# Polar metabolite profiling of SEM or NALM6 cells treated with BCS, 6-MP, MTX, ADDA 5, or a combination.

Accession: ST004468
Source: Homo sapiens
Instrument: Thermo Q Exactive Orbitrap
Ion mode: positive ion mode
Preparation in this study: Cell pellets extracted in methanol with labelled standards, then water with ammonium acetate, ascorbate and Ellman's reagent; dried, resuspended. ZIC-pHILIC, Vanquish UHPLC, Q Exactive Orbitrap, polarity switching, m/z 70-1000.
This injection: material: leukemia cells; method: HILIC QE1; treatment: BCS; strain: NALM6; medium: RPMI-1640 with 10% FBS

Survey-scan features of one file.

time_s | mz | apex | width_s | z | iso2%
117 | 794.566 | 9.7e5 | 22 | 1 | -
117 | 792.553 | 9.6e5 | 10 | 1 | -
117 | 84.620 | 9.5e5 | 21 | - | -
117 | 772.619 | 9.4e5 | 22 | 1 | -
119 | 124.091 | 1.0e6 | 16 | - | -
122 | 311.184 | 6.4e6 | 10 | 1 | -
122 | 442.036 | 4.3e6 | 11 | 1 | 8
122 | 474.008 | 3.0e6 | 13 | 1 | -
122 | 446.992 | 2.8e6 | 10 | 1 | -
122 | 870.994 | 1.5e6 | 10 | 1 | -
122 | 462.966 | 1.2e6 | 10 | - | -
123 | 393.285 | 2.2e7 | 13 | 1 | 2
123 | 376.259 | 1.3e7 | 13 | 1 | 3
123 | 449.348 | 1.2e7 | 13 | 1 | 4
123 | 703.573 | 1.1e7 | 19 | - | -
123 | 421.316 | 5.7e6 | 13 | 1 | -
123 | 706.537 | 2.5e6 | 21 | - | -
123 | 441.126 | 2.3e6 | 16 | 1 | -
123 | 384.771 | 1.9e6 | 16 | 2 | -
123 | 475.087 | 1.9e6 | 18 | 1 | 38
123 | 720.587 | 1.5e6 | 22 | 1 | -
123 | 239.127 | 1.4e6 | 16 | - | -
123 | 356.242 | 1.3e6 | 13 | 1 | -
123 | 435.315 | 1.2e6 | 14 | - | -
128 | 226.180 | 2.4e7 | 8 | 1 | -
128 | 732.552 | 1.9e7 | 22 | - | -
128 | 244.190 | 1.2e7 | 10 | 1 | -
128 | 734.567 | 9.1e6 | 22 | - | -
128 | 335.105 | 7.7e6 | 10 | 1 | 5
128 | 149.059 | 7.0e6 | 13 | 1 | -
128 | 759.572 | 6.6e6 | 22 | - | -
128 | 160.042 | 6.1e6 | 10 | 1 | -
128 | 704.577 | 4.8e6 | 19 | 1 | 7
128 | 434.312 | 4.8e6 | 14 | - | -
128 | 176.070 | 3.9e6 | 10 | 1 | -
128 | 380.163 | 3.6e6 | 10 | 1 | -
128 | 264.078 | 3.5e6 | 11 | 1 | 33
128 | 522.355 | 2.8e6 | 10 | 1 | -
128 | 701.558 | 2.4e6 | 16 | 1 | -
128 | 544.339 | 2.3e6 | 10 | 1 | -
128 | 747.607 | 1.9e6 | 22 | 1 | -
128 | 171.137 | 1.8e6 | 14 | - | -
128 | 184.073 | 1.7e6 | 27 | - | -
128 | 180.174 | 1.6e6 | 8 | - | -
128 | 315.122 | 1.6e6 | 10 | 1 | -
128 | 360.180 | 1.5e6 | 8 | 1 | -
128 | 357.087 | 1.4e6 | 10 | - | -
128 | 302.243 | 1.4e6 | 10 | - | -
128 | 502.292 | 1.3e6 | 13 | 1 | -
128 | 332.148 | 1.3e6 | 11 | - | -
128 | 707.540 | 1.2e6 | 22 | 1 | -
128 | 393.158 | 1.1e6 | 11 | - | -
128 | 84.507 | 1.0e6 | 19 | - | -
130 | 403.124 | 4.8e6 | 10 | 1 | -
130 | 459.067 | 4.4e6 | 10 | 1 | -
130 | 243.182 | 4.1e6 | 10 | 2 | -
130 | 524.370 | 3.8e6 | 11 | 1 | -
130 | 496.339 | 3.4e6 | 11 | 1 | -
130 | 100.063 | 2.8e6 | 6 | - | -
130 | 309.226 | 2.2e6 | 8 | - | -
130 | 289.248 | 2.2e6 | 10 | - | -
130 | 198.185 | 2.0e6 | 10 | - | -
130 | 85.039 | 1.6e6 | 6 | - | -
130 | 163.075 | 1.5e6 | 11 | - | -
130 | 123.079 | 1.4e6 | 6 | - | -
130 | 81.045 | 1.3e6 | 14 | - | -
130 | 118.065 | 1.2e6 | 13 | - | -
130 | 266.172 | 1.2e6 | 10 | - | -
130 | 378.075 | 1.2e6 | 11 | - | -
130 | 460.203 | 1.1e6 | 18 | 1 | -
130 | 309.126 | 1.1e6 | 8 | - | -
131 | 348.064 | 2.7e7 | 10 | 1 | 4
131 | 212.164 | 4.4e6 | 8 | - | -
131 | 380.036 | 4.1e6 | 10 | 1 | -
131 | 230.174 | 1.9e6 | 8 | - | -
131 | 320.069 | 1.2e6 | 8 | - | -
131 | 377.166 | 1.1e6 | 107 | - | -
131 | 330.053 | 1.1e6 | 13 | - | -
131 | 295.211 | 1.0e6 | 8 | - | -
133 | 74.096 | 5.9e6 | 18 | - | -
133 | 251.185 | 4.3e6 | 6 | 1 | -
133 | 228.195 | 4.1e6 | 13 | 1 | -
133 | 405.140 | 3.2e6 | 11 | 1 | -
133 | 584.107 | 2.7e6 | 8 | 1 | -
133 | 296.131 | 2.4e6 | 16 | 1 | -
133 | 431.101 | 2.2e6 | 10 | - | -
133 | 445.052 | 1.2e6 | 8 | - | -
133 | 368.036 | 1.1e6 | 10 | 1 | -
135 | 432.280 | 1.6e6 | 8 | - | -
135 | 476.306 | 1.2e6 | 8 | - | -
135 | 237.169 | 1.1e6 | 8 | - | -
135 | 336.155 | 1.1e6 | 6 | - | -
135 | 302.196 | 1.1e6 | 8 | - | -
136 | 432.085 | 6.4e6 | 10 | 1 | -
136 | 460.081 | 4.0e6 | 10 | 1 | -
136 | 388.253 | 1.8e6 | 10 | - | -
136 | 336.081 | 1.8e6 | 8 | - | -
136 | 222.031 | 1.4e6 | 8 | - | -
136 | 198.148 | 1.3e6 | 8 | - | -
138 | 521.083 | 1.1e7 | 6 | 1 | 7
138 | 336.064 | 9.6e6 | 8 | 1 | 5
138 | 398.047 | 6.4e6 | 6 | 1 | -
138 | 447.096 | 4.0e6 | 10 | 1 | -
138 | 344.227 | 3.4e6 | 6 | - | -
138 | 350.080 | 3.3e6 | 8 | 1 | -
138 | 300.201 | 2.7e6 | 5 | - | -
138 | 283.174 | 2.5e6 | 5 | - | -
138 | 338.097 | 2.4e6 | 8 | - | -
138 | 431.036 | 2.0e6 | 5 | 1 | -
138 | 419.119 | 1.9e6 | 6 | - | -
138 | 435.150 | 1.4e6 | 10 | - | -
138 | 283.029 | 1.1e6 | 19 | - | -
139 | 239.066 | 1.7e8 | 14 | 1 | 1
139 | 195.076 | 1.3e7 | 16 | 1 | -
139 | 133.076 | 2.3e6 | 14 | - | -
139 | 177.065 | 1.9e6 | 19 | - | -
139 | 241.081 | 1.8e6 | 21 | 1 | -
139 | 273.071 | 1.8e6 | 13 | - | -
139 | 257.076 | 1.2e6 | 13 | - | -
139 | 311.048 | 1.2e6 | 13 | - | -
139 | 255.061 | 9.8e5 | 14 | - | -
139 | 240.063 | 9.7e5 | 14 | - | -
143 | 239.148 | 3.8e6 | 14 | 1 | -
143 | 248.102 | 1.9e6 | 19 | - | -
143 | 249.134 | 1.2e6 | 14 | - | -
144 | 289.066 | 2.5e6 | 14 | 1 | -
144 | 124.083 | 1.1e6 | 18 | - | -
146 | 125.084 | 1.6e6 | 16 | 1 | -
146 | 212.095 | 1.3e6 | 72 | - | -
147 | 151.086 | 1.6e6 | 22 | - | -
149 | 325.102 | 6.5e6 | 14 | 1 | -
149 | 238.082 | 5.2e6 | 11 | - | -
149 | 347.082 | 1.2e6 | 19 | 1 | -
149 | 124.082 | 1.0e6 | 19 | - | -
151 | 192.159 | 7.2e6 | 13 | 1 | -
151 | 279.097 | 2.3e6 | 26 | 1 | -
151 | 323.087 | 1.9e6 | 22 | 1 | -
151 | 269.112 | 1.0e6 | 16 | 1 | -
152 | 366.075 | 3.7e7 | 19 | 1 | 4
152 | 195.122 | 9.4e6 | 13 | 1 | -
152 | 250.118 | 6.4e6 | 14 | 1 | -
152 | 294.054 | 5.6e6 | 14 | 1 | 3
152 | 388.057 | 3.6e6 | 21 | 1 | -
152 | 121.076 | 2.7e6 | 6 | - | -
155 | 137.071 | 1.0e7 | 14 | 1 | -
155 | 74.096 | 3.3e6 | 18 | - | -
157 | 355.113 | 1.3e7 | 14 | 1 | 3
157 | 121.076 | 1.1e7 | 10 | 1 | -
157 | 377.095 | 5.4e6 | 13 | 1 | -
157 | 340.113 | 3.6e6 | 35 | - | -
157 | 212.055 | 2.3e6 | 22 | - | -
157 | 168.078 | 2.2e6 | 13 | - | -
157 | 417.020 | 1.9e6 | 18 | 1 | -
157 | 114.091 | 1.9e6 | 13 | - | -
157 | 167.073 | 1.7e6 | 11 | - | -
157 | 210.069 | 1.6e6 | 13 | - | -
157 | 139.086 | 1.3e6 | 11 | - | -
157 | 524.097 | 1.3e6 | 19 | - | -
157 | 167.087 | 1.1e6 | 14 | - | -
157 | 554.107 | 1.1e6 | 18 | - | -
157 | 206.092 | 9.9e5 | 16 | - | -
159 | 341.141 | 2.7e6 | 11 | 1 | -
159 | 190.097 | 1.9e6 | 13 | 1 | -
159 | 100.063 | 1.3e6 | 16 | - | -
160 | 217.081 | 2.2e6 | 10 | - | -
160 | 167.089 | 2.0e6 | 13 | - | -
160 | 201.086 | 1.3e6 | 13 | - | -
162 | 167.081 | 3.1e8 | 13 | 1 | -
162 | 149.071 | 3.2e7 | 13 | 1 | -
162 | 169.097 | 1.5e7 | 13 | 1 | -
162 | 251.102 | 4.7e6 | 14 | 1 | -
162 | 136.063 | 3.8e6 | 11 | 1 | -
162 | 227.066 | 2.8e6 | 19 | 1 | -
162 | 547.058 | 2.3e6 | 22 | 1 | -
162 | 396.085 | 2.2e6 | 22 | 1 | -
162 | 120.068 | 1.6e6 | 13 | - | -
163 | 197.092 | 8.6e6 | 22 | - | -
163 | 151.096 | 3.9e6 | 13 | - | -
163 | 125.071 | 2.7e6 | 19 | - | -
163 | 266.113 | 2.5e6 | 18 | 1 | -
163 | 355.005 | 1.9e6 | 16 | 1 | -
163 | 189.113 | 1.4e6 | 13 | - | -
163 | 168.123 | 9.5e5 | 13 | - | -
165 | 124.087 | 2.6e8 | 13 | 1 | -
165 | 123.079 | 3.1e6 | 6 | - | -
165 | 125.084 | 2.8e6 | 8 | - | -
165 | 99.079 | 1.6e6 | 14 | - | -
168 | 183.076 | 4.0e6 | 22 | 1 | -
168 | 298.096 | 3.6e6 | 14 | 1 | 7
168 | 229.070 | 1.4e6 | 13 | - | -
168 | 268.129 | 1.3e6 | 21 | 1 | -
168 | 225.086 | 1.3e6 | 21 | - | -
168 | 199.107 | 1.2e6 | 19 | - | -
173 | 256.092 | 1.8e6 | 14 | - | -
175 | 124.063 | 3.8e6 | 16 | - | -
175 | 95.060 | 1.6e6 | 10 | - | -
176 | 155.081 | 3.3e7 | 10 | 1 | -
176 | 79.021 | 1.1e7 | 5 | - | -
176 | 111.055 | 2.9e6 | 10 | - | -
178 | 279.058 | 5.1e6 | 14 | 1 | -
178 | 186.076 | 4.8e6 | 13 | 1 | -
178 | 477.949 | 4.3e6 | 16 | - | -
178 | 466.907 | 4.0e6 | 16 | 1 | 18
178 | 335.105 | 3.2e6 | 24 | 1 | 7
178 | 325.102 | 3.0e6 | 16 | 1 | -
178 | 470.032 | 2.1e6 | 34 | - | -
178 | 445.108 | 1.7e6 | 24 | 1 | -
178 | 297.107 | 1.6e6 | 22 | 1 | -
178 | 243.097 | 1.5e6 | 18 | - | -
178 | 211.071 | 1.4e6 | 13 | - | -
178 | 382.070 | 1.2e6 | 19 | - | -
178 | 227.102 | 1.2e6 | 27 | - | -
178 | 341.097 | 1.1e6 | 19 | - | -
178 | 353.116 | 1.1e6 | 32 | 1 | -
178 | 271.092 | 1.0e6 | 19 | - | -
178 | 234.133 | 9.4e5 | 19 | - | -
178 | 878.876 | 9.4e5 | 14 | 1 | 30
179 | 166.097 | 5.1e6 | 6 | - | -
181 | 100.063 | 2.0e6 | 6 | - | -
181 | 125.084 | 1.9e6 | 13 | - | -
181 | 85.039 | 1.1e6 | 8 | - | -
183 | 79.021 | 5.3e7 | 6 | 1 | 5
183 | 124.082 | 1.2e6 | 16 | - | -
184 | 450.933 | 7.1e6 | 21 | 1 | 13
184 | 313.102 | 7.0e6 | 14 | 1 | -
184 | 123.055 | 4.5e6 | 10 | 1 | -
184 | 257.062 | 1.1e6 | 21 | - | -
186 | 257.076 | 1.2e8 | 43 | 1 | 1
186 | 79.021 | 5.5e7 | 13 | 1 | 5
186 | 446.980 | 1.1e7 | 48 | - | -
186 | 213.086 | 8.0e6 | 43 | 1 | -
186 | 195.076 | 4.5e6 | 22 | 1 | -
186 | 83.060 | 4.4e6 | 11 | - | -
186 | 220.117 | 2.7e6 | 52 | 1 | -
186 | 168.065 | 1.7e6 | 18 | 1 | -
186 | 373.123 | 1.6e6 | 21 | 1 | -
186 | 141.065 | 1.5e6 | 10 | - | -
186 | 269.112 | 1.4e6 | 21 | 1 | -
186 | 240.080 | 1.3e6 | 10 | - | -
186 | 873.921 | 1.3e6 | 13 | 1 | 35
186 | 232.154 | 1.2e6 | 13 | - | -
187 | 123.079 | 1.9e6 | 6 | - | -
187 | 165.065 | 1.3e6 | 24 | - | -
187 | 124.082 | 1.1e6 | 27 | - | -
187 | 177.065 | 1.0e6 | 22 | - | -
191 | 124.091 | 1.4e6 | 25 | - | -
192 | 139.086 | 1.8e6 | 13 | - | -
192 | 185.099 | 1.4e6 | 14 | - | -
194 | 445.977 | 6.7e7 | 49 | - | -
194 | 447.972 | 7.9e6 | 49 | - | -
194 | 185.085 | 2.2e6 | 10 | - | -
194 | 186.089 | 2.0e6 | 14 | - | -
194 | 410.940 | 1.5e6 | 43 | 1 | -
194 | 257.065 | 9.4e5 | 43 | - | -
195 | 185.092 | 3.1e8 | 14 | 1 | -
195 | 149.071 | 2.2e7 | 14 | 1 | -
195 | 438.059 | 6.9e6 | 37 | 1 | -
195 | 113.071 | 3.4e6 | 6 | - | -
195 | 121.076 | 3.0e6 | 19 | 1 | -
195 | 120.068 | 2.2e6 | 14 | 1 | 9
195 | 83.060 | 2.0e6 | 19 | - | -
199 | 99.079 | 1.5e6 | 48 | - | -
200 | 167.081 | 2.6e7 | 10 | - | -
200 | 166.097 | 2.5e7 | 21 | - | -
200 | 74.096 | 2.1e6 | 11 | - | -
200 | 448.976 | 1.4e6 | 40 | - | -
202 | 170.081 | 4.7e6 | 14 | - | -
202 | 359.108 | 4.6e6 | 17 | 1 | -
202 | 196.060 | 1.8e6 | 35 | 1 | -
202 | 202.070 | 1.6e6 | 14 | - | -
203 | 125.084 | 2.4e6 | 8 | - | -
206 | 166.097 | 2.5e7 | 6 | 1 | -
206 | 260.112 | 2.3e6 | 16 | 1 | -
206 | 142.050 | 1.7e6 | 16 | - | -
206 | 190.097 | 1.5e6 | 41 | - | -
208 | 113.071 | 7.4e7 | 11 | 1 | -
208 | 215.102 | 2.3e7 | 24 | 1 | 1
208 | 125.090 | 9.9e6 | 6 | 1 | 24
208 | 95.060 | 6.8e6 | 11 | 1 | -
208 | 171.076 | 2.8e6 | 21 | - | -
210 | 343.113 | 1.9e7 | 21 | 1 | 3
210 | 271.092 | 9.5e5 | 17 | - | -
211 | 174.076 | 3.8e6 | 29 | 1 | -
211 | 418.960 | 2.9e6 | 110 | 1 | 7
213 | 814.932 | 3.2e6 | 71 | 1 | 20
213 | 253.104 | 1.7e6 | 132 | - | -
216 | 180.086 | 2.0e6 | 24 | - | -
216 | 301.102 | 1.4e6 | 32 | 1 | -
221 | 232.081 | 2.1e7 | 16 | 1 | 1
221 | 214.071 | 1.8e6 | 19 | - | -
224 | 136.061 | 5.4e6 | 5 | - | -
226 | 172.060 | 3.3e6 | 17 | - | -
226 | 157.097 | 1.1e6 | 19 | - | -
227 | 304.299 | 2.3e6 | 27 | 1 | -
227 | 104.070 | 2.1e6 | 22 | 1 | -
229 | 176.113 | 1.7e7 | 25 | - | -
229 | 143.081 | 1.5e7 | 14 | 1 | -
229 | 166.086 | 1.5e7 | 25 | 1 | -
229 | 120.081 | 1.3e7 | 25 | 1 | -
229 | 129.104 | 8.0e6 | 24 | - | -
229 | 172.106 | 1.6e6 | 24 | - | -
229 | 175.110 | 1.4e6 | 25 | - | -
229 | 245.113 | 1.1e6 | 41 | 1 | -
229 | 126.101 | 1.0e6 | 24 | - | -
230 | 136.061 | 2.2e7 | 14 | 1 | -
235 | 180.065 | 5.0e6 | 24 | 1 | -
237 | 204.086 | 4.3e6 | 21 | 1 | -
237 | 130.050 | 9.9e5 | 19 | - | -
238 | 117.085 | 5.2e6 | 14 | 1 | -
241 | 230.113 | 1.8e6 | 22 | 1 | -
245 | 289.055 | 4.6e6 | 24 | 1 | -
245 | 156.065 | 2.3e6 | 17 | 1 | 13
245 | 192.086 | 1.1e6 | 22 | - | -
246 | 241.027 | 4.5e6 | 76 | 1 | -
248 | 255.043 | 3.0e6 | 46 | 1 | -
251 | 416.000 | 4.4e6 | 70 | - | -
253 | 201.087 | 1.8e7 | 21 | 1 | 1
253 | 157.060 | 4.5e6 | 43 | - | -
253 | 183.076 | 3.9e6 | 17 | 1 | 2
253 | 278.086 | 2.2e6 | 16 | 1 | -
253 | 184.060 | 1.9e6 | 19 | 1 | -
253 | 125.071 | 1.8e6 | 41 | 1 | -
253 | 123.079 | 1.5e6 | 13 | - | -
253 | 364.989 | 1.0e6 | 73 | - | -
257 | 148.060 | 7.8e6 | 27 | 1 | -
257 | 138.055 | 1.3e6 | 8 | - | -
259 | 132.102 | 2.4e7 | 24 | - | -
259 | 185.092 | 1.5e7 | 24 | 1 | 1
259 | 204.123 | 9.7e5 | 21 | 1 | -
260 | 809.977 | 6.0e6 | 67 | 1 | -
264 | 168.065 | 9.5e6 | 10 | 1 | -
264 | 155.081 | 1.6e6 | 30 | 1 | -
265 | 186.076 | 3.3e7 | 13 | 1 | 1
265 | 138.055 | 2.6e6 | 13 | 1 | -
265 | 150.055 | 1.2e6 | 16 | 1 | -
267 | 414.005 | 5.5e7 | 81 | 1 | -
267 | 173.092 | 1.6e7 | 17 | 1 | 1
267 | 125.090 | 4.8e6 | 11 | - | -
267 | 120.065 | 2.0e6 | 21 | 1 | 31
267 | 123.079 | 1.7e6 | 6 | - | -
267 | 811.975 | 1.3e6 | 65 | - | -
268 | 275.123 | 1.5e6 | 25 | 1 | -
270 | 202.071 | 1.3e6 | 29 | 1 | -
276 | 132.102 | 2.4e7 | 10 | - | -
276 | 86.096 | 8.0e6 | 32 | - | -
276 | 111.055 | 3.9e6 | 17 | 1 | -
276 | 129.065 | 1.9e6 | 16 | 1 | -
276 | 378.968 | 1.1e6 | 68 | - | -
283 | 92.110 | 2.8e6 | 41 | - | -
283 | 133.105 | 2.1e6 | 45 | 1 | -
284 | 139.119 | 1.1e7 | 45 | - | -
286 | 438.059 | 2.8e7 | 8 | 1 | 4
286 | 415.097 | 1.0e7 | 11 | 1 | 3
286 | 287.087 | 3.5e6 | 10 | 1 | -
286 | 245.076 | 1.9e6 | 11 | 1 | -
286 | 285.071 | 1.6e6 | 8 | - | -
286 | 171.076 | 1.4e6 | 11 | - | -
286 | 431.092 | 1.4e6 | 8 | 1 | -
286 | 246.060 | 1.4e6 | 8 | - | -
288 | 231.097 | 6.9e6 | 26 | 1 | -
288 | 359.108 | 1.2e6 | 14 | 1 | -
288 | 168.011 | 1.1e6 | 81 | - | -
288 | 301.048 | 1.1e6 | 21 | 1 | -
288 | 358.124 | 1.0e6 | 21 | - | -
289 | 337.030 | 2.7e6 | 16 | 1 | 9
289 | 192.086 | 2.5e6 | 22 | 1 | -
289 | 273.071 | 2.2e6 | 19 | 1 | -
289 | 445.108 | 1.2e6 | 14 | 1 | -
289 | 207.076 | 9.9e5 | 14 | - | -
291 | 118.086 | 7.6e6 | 21 | 1 | -
292 | 156.072 | 1.1e7 | 6 | - | -
292 | 104.070 | 3.0e6 | 18 | 1 | -
294 | 124.087 | 1.5e8 | 27 | - | -
294 | 98.071 | 1.0e7 | 6 | 1 | -
294 | 760.584 | 3.0e6 | 26 | 1 | 11
294 | 263.076 | 2.3e6 | 19 | 1 | -
294 | 123.079 | 1.6e6 | 10 | - | -
294 | 213.086 | 1.5e6 | 26 | - | -
294 | 245.065 | 1.4e6 | 21 | 1 | -
294 | 262.092 | 1.3e6 | 59 | - | -
294 | 786.600 | 1.2e6 | 27 | - | -
294 | 81.045 | 1.2e6 | 10 | - | -
294 | 100.063 | 1.1e6 | 10 | - | -
294 | 788.615 | 9.7e5 | 27 | 1 | -
295 | 158.044 | 4.0e6 | 18 | 1 | -
299 | 156.072 | 1.5e7 | 13 | - | -
299 | 150.058 | 1.3e7 | 16 | 1 | 4
299 | 127.061 | 9.3e6 | 18 | 1 | -
299 | 138.048 | 5.2e6 | 18 | - | -
299 | 133.031 | 2.5e6 | 16 | - | -
299 | 88.075 | 2.2e6 | 13 | - | -
300 | 250.092 | 4.4e6 | 32 | 1 | 3
302 | 196.060 | 1.1e7 | 22 | 1 | -
302 | 188.070 | 4.5e6 | 21 | 1 | 9
302 | 214.071 | 3.9e6 | 22 | 1 | -
302 | 216.134 | 1.2e6 | 21 | - | -
303 | 199.107 | 1.7e6 | 21 | - | -
305 | 203.102 | 1.4e7 | 24 | 1 | 20
307 | 138.055 | 2.4e6 | 19 | 1 | -
307 | 180.065 | 1.3e6 | 22 | 1 | -
